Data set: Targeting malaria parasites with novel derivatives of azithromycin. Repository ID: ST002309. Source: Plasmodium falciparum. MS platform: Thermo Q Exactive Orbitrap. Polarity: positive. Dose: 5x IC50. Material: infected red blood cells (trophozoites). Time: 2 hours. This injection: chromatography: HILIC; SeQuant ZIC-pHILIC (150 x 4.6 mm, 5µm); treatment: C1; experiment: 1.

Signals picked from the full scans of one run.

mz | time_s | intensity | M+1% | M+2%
1165.472 | 821 | 9.2e4 | - | -
343.306 | 821 | 8.0e4 | - | -
97.025 | 821 | 7.7e4 | - | -
231.097 | 821 | 7.1e4 | - | -
123.051 | 821 | 5.1e4 | - | -
160.097 | 821 | 2.9e4 | - | -
737.560 | 822 | 1.3e5 | 55 | -
212.068 | 822 | 7.9e4 | - | -
432.220 | 822 | 7.0e4 | - | -
747.052 | 822 | 5.0e4 | - | -
145.037 | 822 | 4.2e4 | - | -
380.112 | 822 | 4.2e4 | - | -
354.543 | 823 | 1.8e5 | - | -
518.294 | 823 | 1.3e5 | - | -
586.031 | 823 | 1.2e5 | - | -
547.211 | 823 | 1.0e5 | - | -
956.096 | 823 | 9.3e4 | - | -
632.287 | 823 | 7.6e4 | - | -
219.134 | 823 | 5.7e4 | - | -
398.184 | 823 | 3.2e4 | - | -
268.103 | 823 | 2.6e4 | - | -
212.134 | 824 | 1.5e5 | - | -
768.037 | 824 | 1.4e5 | - | -
795.017 | 824 | 1.2e5 | 67 | -
212.062 | 824 | 1.2e5 | - | -
242.074 | 824 | 9.3e4 | - | -
882.955 | 824 | 8.8e4 | - | -
147.065 | 824 | 6.2e4 | - | -
853.974 | 824 | 5.9e4 | - | -
852.975 | 824 | 3.0e4 | - | -
178.123 | 824 | 2.8e4 | - | -
309.129 | 825 | 1.2e5 | - | -
883.953 | 825 | 1.2e5 | 50 | -
881.954 | 825 | 8.8e4 | - | -
340.302 | 825 | 8.3e4 | - | -
854.973 | 825 | 5.8e4 | 98 | -
497.337 | 825 | 4.9e4 | - | -
165.054 | 825 | 4.4e4 | - | -
941.911 | 826 | 9.7e4 | - | -
381.722 | 826 | 6.7e4 | - | -
